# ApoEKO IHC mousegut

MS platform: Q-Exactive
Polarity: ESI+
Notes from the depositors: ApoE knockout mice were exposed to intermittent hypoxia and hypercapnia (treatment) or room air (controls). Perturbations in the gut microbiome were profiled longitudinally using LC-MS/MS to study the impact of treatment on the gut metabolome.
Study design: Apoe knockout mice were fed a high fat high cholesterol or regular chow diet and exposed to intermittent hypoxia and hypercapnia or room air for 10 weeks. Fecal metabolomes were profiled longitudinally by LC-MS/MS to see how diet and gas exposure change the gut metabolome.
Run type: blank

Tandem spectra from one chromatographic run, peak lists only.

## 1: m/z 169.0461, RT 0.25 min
82.0140 5
86.9928 5
100.0245 17
105.0035 5
110.0090 14
118.0352 7
128.0197 100
129.0201 13
130.0173 8
146.0303 24
147.0255 4
151.0356 6

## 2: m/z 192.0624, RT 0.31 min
82.0140 3
86.9928 4
100.0245 13
105.0036 4
107.9601 10
110.0090 11
118.0353 4
128.0197 100
129.0201 12
130.0174 8
146.0303 19
151.0356 9
151.9377 3
152.9389 3

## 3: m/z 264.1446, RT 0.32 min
80.9481 31
82.9452 13
84.9599 14
98.9756 30
116.9863 15
135.0034 62
144.9814 18
158.9967 29
162.9917 19
177.0076 21
190.9894 8
200.9736 11
205.0030 6
218.9840 100
219.9848 19
240.9053 14
241.8941 5
242.0000 13
242.9035 7

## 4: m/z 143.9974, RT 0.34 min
56.9653 14
62.9295 4
70.0130 17
72.9375 4
79.0181 100
81.0145 6
84.9599 84
88.0233 43
90.0197 3
102.9705 17
113.9640 7
120.0240 7
120.9812 6
121.9666 27
122.0196 21
128.0197 8

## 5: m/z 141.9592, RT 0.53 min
56.9653 7
70.0130 20
79.0181 100
84.9599 4
88.0233 36
120.0240 5

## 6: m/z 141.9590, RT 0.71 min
56.9653 8
70.0130 19
79.0181 100
84.9599 5
88.0233 37
120.0240 5

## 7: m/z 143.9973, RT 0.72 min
56.9653 14
62.9295 7
70.0129 17
79.0181 100
81.0145 6
84.9599 39
88.0233 44
102.9705 7
103.9557 4
120.0240 6
121.9665 44
122.0196 15

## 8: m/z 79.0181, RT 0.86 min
53.0027 8
53.0392 2
56.9653 25
60.0449 65
61.0111 18
61.0402 20
62.0190 4
63.0001 21
63.9982 67
67.5103 4
76.5154 3
79.0215 100

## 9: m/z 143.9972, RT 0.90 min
56.9654 13
62.9295 6
70.0130 17
79.0181 100
81.0145 7
84.9599 52
88.0233 44
90.0197 3
102.9705 10
103.9558 4
120.0241 8
120.9812 3
121.9666 47
122.0197 18

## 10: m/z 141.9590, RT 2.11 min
56.9653 8
70.0129 23
79.0181 100
88.0232 26
102.0340 3

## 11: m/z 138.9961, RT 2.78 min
56.9428 7
56.9654 100
72.9375 19
74.0968 23
90.9479 5
97.9916 6
98.0715 4
98.9844 5
99.0555 3
113.9642 28
116.9665 14
116.9723 20
131.9748 12

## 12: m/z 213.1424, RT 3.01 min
84.9600 8
90.9034 9
129.0484 18
131.0278 5
131.9304 46
141.0011 5
143.9974 3
145.0434 25
148.9438 3
149.9408 100
167.9514 7
172.9570 20
172.9780 4
179.1005 5
195.1321 15
197.1113 7
213.1425 83

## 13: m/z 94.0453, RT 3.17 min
53.9980 63
54.0344 100
67.0296 4
67.0547 4
68.0499 3
71.0295 46
72.0283 10
80.0347 12

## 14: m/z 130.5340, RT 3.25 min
77.9990 13
87.0042 100
88.0043 8
88.0232 3
96.0095 5
110.0204 8
113.9641 38

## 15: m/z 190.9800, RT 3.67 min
59.0497 4
100.0247 6
105.0037 3
105.9633 100
107.9601 40
110.0091 6
116.9665 10
121.9666 26
123.9649 68
128.0198 50
133.0654 9
139.9827 17
140.0305 4
144.9827 7
146.0303 8
146.9808 18
148.9774 3
149.9407 4
149.9532 25
151.0355 9
151.9501 9
154.9695 4
166.9878 4
167.9637 20
167.9774 27
168.0251 4
169.9606 6
190.9801 5

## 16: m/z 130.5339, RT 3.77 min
77.9990 15
87.0042 100
88.0043 8
96.0095 5
110.0203 9
113.9640 40

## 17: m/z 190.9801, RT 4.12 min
58.0657 3
100.0246 4
105.9633 100
107.9602 35
110.0090 6
116.9666 5
121.9666 28
123.9649 65
128.0198 41
133.0654 6
139.9827 10
140.0308 4
144.9828 6
146.0305 7
146.9810 16
149.9532 20
151.0355 7
151.9500 6
154.9698 4
166.9880 3
167.9639 16
167.9775 17
168.0254 5
169.9607 7
190.9804 4

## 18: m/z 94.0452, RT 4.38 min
53.9980 61
54.0344 100
67.0547 4
71.0295 19
72.0282 4

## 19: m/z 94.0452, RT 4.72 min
53.9981 52
54.0345 100
71.0295 10

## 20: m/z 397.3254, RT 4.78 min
80.9482 3
90.9768 3
379.3147 100
380.3174 31
397.3254 23

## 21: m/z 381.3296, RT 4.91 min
74.0603 1
80.9482 1
81.0701 1
89.0599 1
100.1124 1
129.0484 22
130.0476 1
131.0278 4
145.0434 27
163.8156 1
347.2891 1
363.3196 5
364.3234 2
365.2988 3
366.3010 1
381.3303 100

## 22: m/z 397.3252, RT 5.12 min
296.2954 17
379.3145 100
380.3174 31
381.3153 4
397.3252 21

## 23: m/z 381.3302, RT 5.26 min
69.0452 1
95.0161 1
113.0169 1
129.0484 22
130.0479 1
130.0524 1
131.0278 4
145.0434 25
146.0419 1
146.0468 1
147.0228 2
347.2884 3
363.3196 6
364.3228 2
365.2986 4
366.3011 1
381.3303 100

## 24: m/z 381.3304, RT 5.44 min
113.0169 1
129.0484 22
130.0479 1
130.0520 1
131.0277 3
145.0434 26
146.0419 1
147.0226 2
347.2884 3
363.3196 7
364.3224 2
365.2986 4
366.3021 1
381.3302 100

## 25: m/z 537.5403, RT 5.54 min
175.0160 5
281.2957 29
282.2798 100
283.2832 20
299.3063 23
300.3099 5
537.5386 5

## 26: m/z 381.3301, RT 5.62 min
57.0705 1
69.0452 1
89.0598 1
113.0168 1
129.0484 18
130.0479 1
131.0278 3
145.0434 23
146.0420 1
147.0227 1
335.2947 1
347.2884 3
363.3195 6
364.3223 2
365.2989 3
366.3020 1
381.3303 100

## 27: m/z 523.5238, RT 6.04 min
89.0600 3
240.2328 6
254.2483 9
267.2801 31
268.2641 100
269.2676 18
281.2958 27
282.2798 90
283.2831 20
285.2906 24
286.2939 5
295.3117 4
296.2957 7
299.3063 19
300.3099 4
310.3111 7
381.3301 3
523.5226 7

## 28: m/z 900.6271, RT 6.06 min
73.0472 10
91.0576 25
105.0734 9
147.1207 25
170.1363 7
197.0125 12
213.0073 16
214.9866 26
229.0020 69
232.9971 9
240.9841 8
247.0126 17
252.0179 8
254.9634 17
254.9998 12
256.9789 8
267.0904 13
268.9790 8
281.1061 17
283.0854 8
297.1009 7
299.0803 7
307.2124 7
325.0782 15
339.0938 7
409.1725 9
433.2993 100
434.3015 35

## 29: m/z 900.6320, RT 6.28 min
73.0472 7
91.0576 26
114.0738 7
147.1206 20
170.1363 7
197.0126 9
213.0073 17
214.9866 21
217.1990 7
229.0020 61
230.0016 8
232.9972 8
240.9842 8
247.0125 16
254.9631 18
254.9996 11
267.0903 11
268.9790 8
281.1060 15
283.0854 9
297.1010 9
299.0802 7
307.2125 7
325.0780 12
409.1718 9
433.2993 100
434.3013 31
509.2994 7

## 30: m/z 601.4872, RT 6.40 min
57.0705 5
81.0702 5
93.0701 4
197.0128 20
198.9917 12
213.0073 26
214.0072 4
214.9865 51
215.9859 7
217.1230 6
229.0018 100
230.0013 16
230.9812 8
230.9987 4
232.9969 19
236.0229 5
238.0023 6
247.0124 30
248.9917 7
252.0179 14
267.0903 6
281.1061 10
282.2800 7
283.0852 5
283.2637 6
297.1012 5
308.2953 7
601.4871 26

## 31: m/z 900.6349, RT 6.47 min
73.0472 9
91.0576 28
105.0733 10
114.0737 9
147.1206 26
170.1363 9
197.0127 14
213.0073 21
214.9867 25
229.0019 71
230.0011 10
232.9967 8
240.9840 12
247.0126 14
252.0179 8
254.9630 20
254.9996 14
256.9790 11
267.0901 18
268.9787 10
281.1062 15
283.0858 9
325.0778 12
339.0942 8
433.2992 100
434.3010 40
435.2976 8
579.3765 8

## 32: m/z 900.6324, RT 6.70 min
73.0472 7
91.0576 24
147.1206 24
170.1364 9
197.0128 12
213.0072 14
214.9866 22
229.0020 62
230.0016 9
232.9970 8
240.9841 12
247.0127 13
252.0182 7
254.9635 14
254.9997 10
256.9789 6
267.0903 13
268.9789 7
281.1059 12
283.0856 10
299.0803 7
307.2122 6
325.0780 13
339.0940 7
409.1713 8
433.2993 100
434.3015 35
579.3752 7

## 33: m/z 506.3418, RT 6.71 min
57.0705 14
71.0860 3
251.0472 42
252.0508 8
307.1100 59
308.1139 12
363.1727 100
364.1761 28
419.2354 40
420.2386 13
475.2982 16
476.3036 7

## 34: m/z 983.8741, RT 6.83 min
73.0473 3
281.2959 30
282.2798 100
283.2829 20
299.3062 24
537.5380 14
538.5416 4
904.1694 3

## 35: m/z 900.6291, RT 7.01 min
73.0472 8
91.0575 25
105.0734 7
147.1205 24
170.1362 9
197.0126 8
213.0072 17
214.9865 25
229.0019 62
230.0011 9
232.9966 9
240.9841 9
247.0123 16
252.0176 8
254.9631 20
254.9994 11
256.9784 7
267.0899 14
268.9790 9
281.1056 17
283.0853 10
297.1007 9
299.0803 7
325.0779 13
339.0933 9
409.1729 9
433.2992 100
434.3013 38

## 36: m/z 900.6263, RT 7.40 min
91.0575 26
114.0737 7
147.1205 18
170.1363 10
197.0123 12
213.0071 19
214.9863 24
217.1986 8
229.0018 70
230.0014 10
232.9969 9
240.9835 9
247.0124 14
254.9632 17
254.9997 11
256.9789 8
267.0901 14
268.9784 7
281.1059 13
283.0853 9
297.1007 9
307.2116 8
325.0773 13
339.0932 7
409.1721 9
433.2987 100
434.3008 34
509.2989 7

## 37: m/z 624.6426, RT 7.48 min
81.0701 3
89.0599 5
282.2798 9
309.3269 30
310.3111 100
311.3143 25
327.3376 20
328.3407 4
593.5995 8
594.6030 4

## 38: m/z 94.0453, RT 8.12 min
53.0391 4
53.9980 7
54.0344 3
55.0548 4
62.0243 3
67.0546 33
68.0500 4
71.0295 100
72.0283 28
80.0347 35

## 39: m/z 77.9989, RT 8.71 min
56.9654 24
60.0449 100
61.0112 17
61.0402 19
63.9982 52
67.5103 8
